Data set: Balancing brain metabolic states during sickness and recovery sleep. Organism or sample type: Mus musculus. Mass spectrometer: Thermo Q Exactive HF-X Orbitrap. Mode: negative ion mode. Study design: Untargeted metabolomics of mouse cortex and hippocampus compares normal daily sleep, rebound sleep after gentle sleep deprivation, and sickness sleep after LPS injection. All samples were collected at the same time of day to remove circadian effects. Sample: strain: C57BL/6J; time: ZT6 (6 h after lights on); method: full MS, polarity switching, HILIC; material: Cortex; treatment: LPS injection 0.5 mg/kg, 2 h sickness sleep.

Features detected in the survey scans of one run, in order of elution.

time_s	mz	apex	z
8	121.0294	4.4e6	-
10	93.0345	4.1e6	-
10	123.0215	4.5e5	-
13	106.0409	3.8e6	-
18	112.9855	1.0e6	-
19	166.9935	1.3e6	-
20	143.1076	3.3e6	-
20	73.0294	2.3e6	-
20	174.0406	1.9e6	-
21	93.0345	4.1e6	-
21	83.0250	8.5e5	-
21	91.0301	5.9e5	-
21	107.0362	5.8e5	-
21	132.0566	3.7e5	-
22	101.0607	4.5e6	-
24	138.0196	3.5e6	-
24	143.1076	3.3e6	-
25	121.0294	4.5e6	-
28	123.0215	4.7e5	-
29	85.0294	7.9e5	-
29	102.0559	5.1e5	-
30	107.0362	3.9e5	-
34	123.0215	4.7e5	-
37	101.0607	4.5e6	-
38	85.0295	7.9e5	-
38	135.9450	6.9e5	-
40	121.0294	4.4e6	-
40	174.0407	1.9e6	-
43	112.9855	9.3e5	-
44	101.0607	4.5e6	-
44	93.0345	4.0e6	-
44	87.0451	3.5e6	-
44	138.0196	3.4e6	-
50	123.0215	4.4e5	-
51	101.0607	4.5e6	-
51	143.1076	3.2e6	-
52	115.0400	9.5e5	-
54	93.0346	3.8e6	-
54	135.9450	6.9e5	-
56	157.1233	4.3e6	-
56	138.0196	3.4e6	-
57	143.1076	3.2e6	-
58	129.0920	2.5e6	-
58	73.0295	2.2e6	-
59	106.0410	4.0e6	-
59	91.0301	4.4e5	-
59	132.0566	4.0e5	-
59	107.0362	3.9e5	-
59	145.0519	3.0e5	-
61	255.2329	2.9e6	-
62	138.0196	3.5e6	-
64	129.0920	2.5e6	-
65	93.0345	3.9e6	-
65	87.0451	3.7e6	-
66	135.9450	7.4e5	-
66	123.0216	4.7e5	-
69	170.9968	5.1e5	-
70	157.1233	4.4e6	-
70	73.0295	2.2e6	-
70	171.1390	1.8e6	-
70	109.0406	8.9e5	-
70	107.0362	5.6e5	-
72	93.0345	3.9e6	-
72	106.0410	3.9e6	-
72	132.0566	5.2e5	-
72	298.1552	4.9e5	-
73	84.0090	1.2e6	-
73	865.5038	4.8e5	1
74	121.0294	4.4e6	-
74	129.0920	2.7e6	-
74	421.2266	7.8e5	-
74	183.0105	7.8e5	-
75	534.9845	3.2e6	1
75	506.9894	2.0e6	1
75	442.9934	1.8e6	1
75	473.2826	1.7e6	1
75	353.2155	1.3e6	1
75	416.7610	1.2e6	2
75	513.2753	8.9e5	1
75	277.1845	8.2e5	-
75	81.2970	7.9e5	-
75	77.7930	7.8e5	-
75	81.2978	6.2e5	-
75	279.1635	5.3e5	-
75	353.2003	4.8e5	-
75	305.2156	4.6e5	-
75	84.8010	4.0e5	-
75	84.8018	3.3e5	-
75	878.4982	3.2e5	-
75	367.2312	2.7e5	-
76	333.2564	2.3e6	1
76	885.5518	1.3e6	1
76	786.5302	1.0e6	1
76	309.1529	7.8e5	-
76	291.2002	6.9e5	-
76	77.7938	6.9e5	-
76	337.1843	6.7e5	-
76	883.5354	6.5e5	1
76	309.1743	6.3e5	-
76	362.2370	5.1e5	-
76	66.2878	4.8e5	-
76	266.1474	4.8e5	-
76	832.5148	4.4e5	-
76	66.2883	4.3e5	-
76	810.5300	3.7e5	-
76	397.2264	3.4e5	-
76	321.1741	3.0e5	-
76	549.3200	2.8e5	-
77	509.2884	1.3e6	1
77	323.1685	1.0e6	1
77	331.2642	9.2e5	1
77	788.5464	8.1e5	1
77	309.2800	7.0e5	1
77	857.5195	6.4e5	1
77	412.9830	4.9e5	-
77	295.1374	4.4e5	-
77	358.2423	3.4e5	-
77	313.2383	3.3e5	-
77	392.7609	3.1e5	-
77	531.2730	3.1e5	-
77	121.0518	2.9e5	-
77	255.2099	2.9e5	-
77	255.2563	2.8e5	-
78	75.8091	1.7e6	-
78	75.8098	1.6e6	-
78	305.2481	1.5e6	1
78	555.2727	8.3e5	1
78	546.3203	6.3e5	-
78	447.1341	5.5e5	-
78	70.3130	5.0e5	-
78	329.2484	4.6e5	-
78	70.3136	4.2e5	-
78	339.1928	4.0e5	-
78	307.2643	3.6e5	-
78	76.0600	3.6e5	-
78	76.0606	3.3e5	-
79	253.2175	2.1e6	1
79	299.2589	1.4e6	-
79	241.2173	1.3e6	1
79	267.2329	7.1e5	-
79	275.2015	4.3e5	-
79	249.0780	4.0e5	-
79	518.2889	3.2e5	-
81	248.0800	4.3e6	2
81	270.2075	3.6e6	1
81	87.0451	3.4e6	-
81	774.5459	1.2e6	1
81	766.5405	1.2e6	1
81	83.0250	1.2e6	-
81	722.5139	4.5e5	-
81	269.1394	4.1e5	-
81	134.0359	3.6e5	-
81	148.0516	3.0e5	-
81	136.0515	3.0e5	-
81	133.0518	2.9e5	-
81	166.0510	2.9e5	-
81	120.0566	2.8e5	-
82	762.5089	2.8e6	1
82	790.5406	2.7e6	1
82	255.2281	2.0e6	-
82	746.5143	2.0e6	1
82	277.1807	1.4e6	1
82	772.5299	9.5e5	1
82	726.5453	9.1e5	1
82	241.0722	8.4e5	2
82	764.5257	8.0e5	1
82	269.2124	7.9e5	-
82	255.1979	6.6e5	-
82	738.5087	6.6e5	1
82	750.5452	6.5e5	1
82	213.1860	6.5e5	-
82	742.5401	6.2e5	1
82	255.0882	5.6e5	-
82	700.5293	5.2e5	-
82	271.2279	5.2e5	-
82	295.2277	4.3e5	-
82	187.0975	3.4e5	-
82	608.3210	3.1e5	-
83	347.2101	3.9e6	2
83	788.5250	8.1e5	1
83	697.2918	6.7e5	-
83	301.2172	4.5e5	-
83	299.2018	3.9e5	-
84	711.4236	1.1e6	1
84	255.2441	5.0e5	-
84	77.2715	4.6e5	-
84	77.2722	3.0e5	-
84	283.2440	3.0e5	-
84	253.1446	2.7e5	-
85	283.2989	1.6e6	-
85	165.0408	1.1e6	-
85	239.0596	6.5e5	-
85	105.0192	2.8e5	-
86	419.2932	3.2e6	-
86	311.2955	3.1e6	-
86	283.2716	2.7e6	1
86	171.1390	2.3e6	-
86	174.0407	1.8e6	-
86	284.2566	9.4e5	-
86	223.0283	6.8e5	-
